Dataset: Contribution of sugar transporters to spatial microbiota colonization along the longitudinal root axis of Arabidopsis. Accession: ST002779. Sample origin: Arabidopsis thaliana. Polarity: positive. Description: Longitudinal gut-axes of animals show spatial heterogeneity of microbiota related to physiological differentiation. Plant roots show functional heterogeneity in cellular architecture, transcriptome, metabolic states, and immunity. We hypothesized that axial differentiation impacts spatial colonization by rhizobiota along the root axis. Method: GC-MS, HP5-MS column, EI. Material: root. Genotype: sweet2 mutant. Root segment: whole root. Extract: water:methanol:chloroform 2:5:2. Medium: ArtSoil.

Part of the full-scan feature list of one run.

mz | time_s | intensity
97.1 | 571 | 3.6e5
127.1 | 571 | 2.1e5
129.1 | 571 | 1.6e5
69.1 | 571 | 1.1e5
111.1 | 571 | 8.6e4
128.1 | 571 | 7.9e4
109.1 | 571 | 7.6e4
72.1 | 571 | 5.1e4
71.1 | 571 | 4.5e4
83.1 | 571 | 3.8e4
114.1 | 571 | 2.6e4
85.1 | 571 | 2.5e4
84.1 | 571 | 2.3e4
87.1 | 571 | 3.1e4
201.1 | 571 | 2.7e4
204.1 | 576 | 7.9e5
218.1 | 576 | 4.7e5
73.1 | 576 | 2.6e5
147.1 | 576 | 1.5e5
100.0 | 576 | 8.6e4
188.1 | 576 | 7.3e4
278.1 | 576 | 5.7e4
306.1 | 576 | 3.6e4
189.1 | 576 | 2.9e4
116.0 | 576 | 2.8e4
133.0 | 576 | 2.6e4
216.1 | 576 | 2.5e4
156.1 | 579 | 1.3e5
141.1 | 583 | 3.6e4
73.1 | 589 | 4.5e4
117.1 | 589 | 3.4e4
201.1 | 590 | 2.6e4
171.1 | 593 | 2.0e5
230.1 | 593 | 6.9e4
115.0 | 593 | 2.9e4
284.1 | 593 | 2.3e4
218.1 | 594 | 4.0e5
219.1 | 594 | 3.8e5
73.1 | 594 | 3.0e5
117.1 | 594 | 2.0e5
147.0 | 594 | 1.3e5
292.1 | 594 | 9.8e4
101.1 | 594 | 9.0e4
128.1 | 594 | 4.6e4
129.0 | 594 | 4.4e4
100.1 | 594 | 4.4e4
293.1 | 594 | 3.7e4
203.1 | 594 | 3.3e4
202.1 | 594 | 3.2e4
131.0 | 594 | 3.0e4
130.0 | 594 | 2.8e4
133.0 | 594 | 2.3e4
291.1 | 594 | 1.6e5
320.1 | 594 | 2.8e4
73.1 | 599 | 5.3e4
221.1 | 600 | 5.7e4
281.0 | 600 | 2.2e4
201.1 | 602 | 3.3e4
373.1 | 612 | 3.1e4
73.1 | 613 | 4.3e4
160.1 | 613 | 3.9e4
174.1 | 617 | 2.3e4
248.1 | 617 | 2.2e4
218.1 | 623 | 4.5e4
243.1 | 628 | 2.4e4
148.1 | 637 | 4.3e4
260.1 | 637 | 3.0e4
187.1 | 638 | 5.0e5
146.1 | 638 | 4.7e5
171.1 | 638 | 1.9e5
73.1 | 638 | 1.7e5
218.1 | 638 | 1.6e5
130.0 | 638 | 1.3e5
332.2 | 638 | 1.1e5
147.1 | 638 | 1.1e5
347.2 | 638 | 9.8e4
259.1 | 638 | 4.5e4
74.1 | 638 | 2.2e4
71.1 | 643 | 5.1e4
72.1 | 643 | 4.4e4
73.1 | 646 | 4.7e4
155.1 | 647 | 7.4e4
505.1 | 654 | 2.2e4
281.0 | 654 | 2.6e5
327.0 | 654 | 1.0e5
415.1 | 654 | 8.7e4
503.2 | 654 | 6.3e4
341.0 | 654 | 5.8e4
399.0 | 654 | 3.5e4
221.1 | 654 | 3.0e4
147.1 | 655 | 3.8e5
73.1 | 655 | 3.6e5
233.1 | 655 | 1.8e5
245.1 | 655 | 9.7e4
189.1 | 655 | 7.4e4
190.1 | 655 | 6.1e4
133.0 | 655 | 5.5e4
191.1 | 655 | 4.7e4
335.1 | 655 | 3.9e4
101.0 | 655 | 2.9e4
